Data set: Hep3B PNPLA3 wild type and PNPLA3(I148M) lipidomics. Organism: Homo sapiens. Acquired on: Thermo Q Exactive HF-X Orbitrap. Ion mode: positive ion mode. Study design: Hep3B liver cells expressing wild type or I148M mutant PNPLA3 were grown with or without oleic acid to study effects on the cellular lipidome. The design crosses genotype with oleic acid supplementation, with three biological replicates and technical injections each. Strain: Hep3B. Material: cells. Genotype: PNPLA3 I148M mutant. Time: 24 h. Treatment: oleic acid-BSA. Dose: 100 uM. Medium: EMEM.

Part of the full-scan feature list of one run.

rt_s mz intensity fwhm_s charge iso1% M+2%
100 301.141 4.5e6 9 1 19 2
100 324.217 2.7e6 11 1 21 3
100 317.115 1.2e6 9 1 18 8
100 579.292 7.9e5 9 1 33 -
100 316.321 6.3e5 19 1 20 -
101 268.263 8.9e5 10 1 18 -
101 286.274 8.0e5 10 1 22 -
105 468.308 1.8e6 10 1 25 4
105 278.190 6.9e5 11 1 25 -
107 568.340 5.9e5 13 1 36 10
108 468.389 9.3e5 48 1 28 -
109 512.415 1.4e6 47 1 30 -
109 688.520 8.4e5 39 - - -
109 526.293 6.4e5 7 1 33 -
112 544.339 1.2e6 16 1 35 7
114 494.324 6.6e6 10 1 27 5
114 332.331 1.6e6 12 1 22 -
114 318.300 8.2e5 8 1 19 -
114 425.214 7.9e5 12 1 24 -
115 502.293 1.4e6 7 1 25 5
123 520.339 1.0e6 18 1 28 6
124 482.324 2.0e6 9 1 25 5
126 316.284 8.5e5 13 1 22 -
127 790.588 6.1e5 60 - - -
128 326.378 7.2e5 13 1 21 -
130 330.336 8.9e5 11 1 20 -
134 339.289 2.8e6 8 1 21 3
134 511.303 9.5e5 8 1 29 -
134 746.562 9.4e5 104 - - -
135 302.305 2.7e6 8 1 18 -
135 508.340 7.0e5 11 1 30 -
139 546.355 6.6e5 11 1 34 9
142 615.487 7.6e5 74 1 20 -
147 482.405 1.9e6 60 1 30 -
147 688.520 1.2e6 14 1 39 8
148 438.379 1.2e6 36 1 28 4
148 350.326 1.1e6 20 1 20 -
148 394.352 8.0e5 28 - - -
149 644.494 1.7e6 14 1 38 9
150 400.342 8.3e6 8 1 25 4
